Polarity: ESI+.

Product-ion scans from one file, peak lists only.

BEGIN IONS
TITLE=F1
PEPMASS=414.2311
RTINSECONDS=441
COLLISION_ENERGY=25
70.0656 100
71.0689 3
132.0803 2
229.1542 47
230.1569 4
286.1602 3
298.1651 3
338.1595 2
348.6837 4
355.1865 4
414.2342 5
END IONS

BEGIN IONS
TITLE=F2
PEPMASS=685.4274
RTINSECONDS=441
358.2277 100
END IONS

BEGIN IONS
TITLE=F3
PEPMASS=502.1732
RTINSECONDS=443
210.0580 38
211.0615 5
356.1154 100
357.1186 20
358.1132 4
END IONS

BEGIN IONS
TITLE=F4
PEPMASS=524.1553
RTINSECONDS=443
210.0580 24
211.0615 3
363.1942 3
502.1732 100
503.1764 29
504.1744 9
END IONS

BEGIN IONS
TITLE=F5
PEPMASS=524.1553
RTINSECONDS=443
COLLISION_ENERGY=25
70.0655 1
131.0369 1
315.1039 2
524.1552 100
END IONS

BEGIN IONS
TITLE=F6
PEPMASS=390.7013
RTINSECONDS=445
301.2481 100
302.2516 13
END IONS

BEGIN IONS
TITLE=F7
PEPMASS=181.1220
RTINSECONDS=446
181.1220 100
END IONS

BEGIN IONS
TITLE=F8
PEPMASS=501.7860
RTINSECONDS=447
301.2481 100
302.2516 13
390.7013 100
END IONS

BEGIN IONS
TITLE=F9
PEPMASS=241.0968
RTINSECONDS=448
241.0967 100
END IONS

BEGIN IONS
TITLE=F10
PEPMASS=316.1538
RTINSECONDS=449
316.1539 100
END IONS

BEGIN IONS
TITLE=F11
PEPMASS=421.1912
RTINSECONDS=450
399.1618 100
400.1652 18
401.1674 3
END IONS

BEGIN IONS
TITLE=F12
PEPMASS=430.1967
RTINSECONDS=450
421.1912 100
422.1940 18
END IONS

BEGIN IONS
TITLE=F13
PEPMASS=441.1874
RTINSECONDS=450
399.1618 8
421.1912 100
422.1940 18
430.1967 5
END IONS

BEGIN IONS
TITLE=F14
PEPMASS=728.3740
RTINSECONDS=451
329.2542 80
330.2574 14
600.3260 100
601.3290 29
END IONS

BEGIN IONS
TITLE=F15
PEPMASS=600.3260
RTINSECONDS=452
329.2542 100
330.2574 18
END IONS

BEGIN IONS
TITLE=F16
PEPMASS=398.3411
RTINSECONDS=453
144.1381 100
145.1414 12
END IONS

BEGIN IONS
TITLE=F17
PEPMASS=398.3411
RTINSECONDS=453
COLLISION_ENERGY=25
70.0657 1
398.3408 100
END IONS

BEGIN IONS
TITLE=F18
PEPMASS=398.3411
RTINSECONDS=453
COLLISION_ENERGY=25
70.0656 1
72.0813 1
86.0965 1
116.0706 2
398.3406 100
END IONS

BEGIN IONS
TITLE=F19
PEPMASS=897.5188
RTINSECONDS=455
333.2329 19
334.2357 2
665.4589 100
666.4619 38
667.4642 9
END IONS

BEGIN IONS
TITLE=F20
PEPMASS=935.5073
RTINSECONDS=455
333.2329 19
334.2357 2
665.4589 100
666.4619 38
667.4642 9
897.5188 11
898.5211 6
899.5294 2
END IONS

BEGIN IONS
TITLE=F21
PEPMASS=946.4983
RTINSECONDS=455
333.2329 19
334.2357 2
665.4589 100
666.4619 38
667.4642 9
897.5188 11
898.5211 6
899.5294 2
935.5076 49
936.0091 58
936.5106 30
937.0115 13
937.5118 5
END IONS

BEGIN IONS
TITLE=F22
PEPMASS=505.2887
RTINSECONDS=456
505.2872 100
END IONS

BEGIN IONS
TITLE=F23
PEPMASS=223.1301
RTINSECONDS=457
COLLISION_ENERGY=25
67.5396 13
223.1299 100
END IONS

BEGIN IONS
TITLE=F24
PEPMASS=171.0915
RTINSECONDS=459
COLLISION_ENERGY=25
130.0649 1
171.0913 100
END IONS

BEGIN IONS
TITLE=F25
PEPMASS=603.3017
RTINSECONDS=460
603.3013 100
END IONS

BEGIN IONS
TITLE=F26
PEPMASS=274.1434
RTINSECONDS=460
274.1435 100
END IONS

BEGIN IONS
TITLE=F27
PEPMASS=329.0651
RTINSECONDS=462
329.0652 100
END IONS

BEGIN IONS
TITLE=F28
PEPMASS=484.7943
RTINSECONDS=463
470.2282 100
471.2315 33
472.2338 6
END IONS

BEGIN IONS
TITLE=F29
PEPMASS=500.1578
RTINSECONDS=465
500.1579 100
END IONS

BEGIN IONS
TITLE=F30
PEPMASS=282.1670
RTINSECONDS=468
260.1852 100
261.1888 14
END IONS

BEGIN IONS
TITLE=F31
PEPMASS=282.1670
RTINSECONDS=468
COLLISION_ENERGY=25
68.1987 1
282.1669 100
END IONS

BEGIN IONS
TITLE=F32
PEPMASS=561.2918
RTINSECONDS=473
192.1381 100
193.1415 17
214.1200 8
END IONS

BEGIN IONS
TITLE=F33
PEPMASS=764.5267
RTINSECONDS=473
764.5262 100
END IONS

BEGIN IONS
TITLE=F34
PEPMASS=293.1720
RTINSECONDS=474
192.1380 100
193.1414 15
214.1198 11
END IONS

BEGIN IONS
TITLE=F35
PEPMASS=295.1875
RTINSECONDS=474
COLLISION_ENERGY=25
134.0961 1
197.1284 2
267.2057 1
295.1871 100
END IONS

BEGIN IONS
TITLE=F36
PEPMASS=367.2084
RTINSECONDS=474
367.2084 100
END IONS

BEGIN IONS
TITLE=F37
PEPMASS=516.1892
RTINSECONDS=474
192.1380 100
193.1414 15
214.1198 11
293.1720 3
295.1875 4
500.1576 50
501.1608 14
END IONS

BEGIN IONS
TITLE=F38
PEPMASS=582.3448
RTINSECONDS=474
561.2918 92
562.2948 32
563.2963 11
563.7999 100
564.3013 45
564.8024 32
END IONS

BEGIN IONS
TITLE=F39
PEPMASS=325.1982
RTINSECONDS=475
169.1587 5
170.1538 46
171.1573 5
188.1644 47
189.1681 4
267.1950 100
268.1984 21
271.1897 20
END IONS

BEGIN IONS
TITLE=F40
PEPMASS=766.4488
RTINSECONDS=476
766.4494 100
END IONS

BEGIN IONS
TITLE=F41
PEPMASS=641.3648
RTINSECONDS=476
149.0232 100
150.0266 8
END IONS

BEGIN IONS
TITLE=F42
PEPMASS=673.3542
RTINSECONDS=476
325.1982 100
326.2013 22
END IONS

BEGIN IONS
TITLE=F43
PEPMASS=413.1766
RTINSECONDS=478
378.2271 4
382.2218 100
383.2250 21
384.2287 3
404.2039 60
405.2063 17
END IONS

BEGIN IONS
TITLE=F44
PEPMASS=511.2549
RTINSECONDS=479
511.2549 100
END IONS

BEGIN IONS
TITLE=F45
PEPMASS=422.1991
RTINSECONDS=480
209.1535 7
210.1484 100
211.1437 27
211.1521 11
213.1484 11
293.1718 84
294.1754 21
388.1496 55
389.1520 12
END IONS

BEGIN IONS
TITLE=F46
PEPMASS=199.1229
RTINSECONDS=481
197.1285 4
199.1229 100
END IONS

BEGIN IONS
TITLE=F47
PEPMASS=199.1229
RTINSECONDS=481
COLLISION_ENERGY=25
80.0498 1
121.0760 2
139.0864 9
184.0994 1
199.1227 100
END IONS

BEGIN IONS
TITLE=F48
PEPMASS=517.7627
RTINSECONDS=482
209.1646 100
210.1680 12
211.1687 5
274.1644 92
275.1679 13
END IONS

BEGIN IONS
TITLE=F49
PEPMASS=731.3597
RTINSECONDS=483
731.3597 100
END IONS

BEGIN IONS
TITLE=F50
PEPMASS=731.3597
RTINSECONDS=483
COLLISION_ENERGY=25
194.0669 43
195.0748 100
196.0823 5
444.2729 3
470.2528 7
488.2632 6
502.2793 6
520.2896 31
538.2996 2
731.3577 8
END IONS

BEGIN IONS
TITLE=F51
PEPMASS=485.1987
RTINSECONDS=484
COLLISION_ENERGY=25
53.9084 1
53.9112 5
70.0657 2
86.0967 1
195.0625 6
209.0776 4
213.0730 5
227.0877 2
281.0993 5
295.1143 11
299.1100 5
313.1261 3
381.1515 5
385.1467 1
399.1613 2
485.1980 100
END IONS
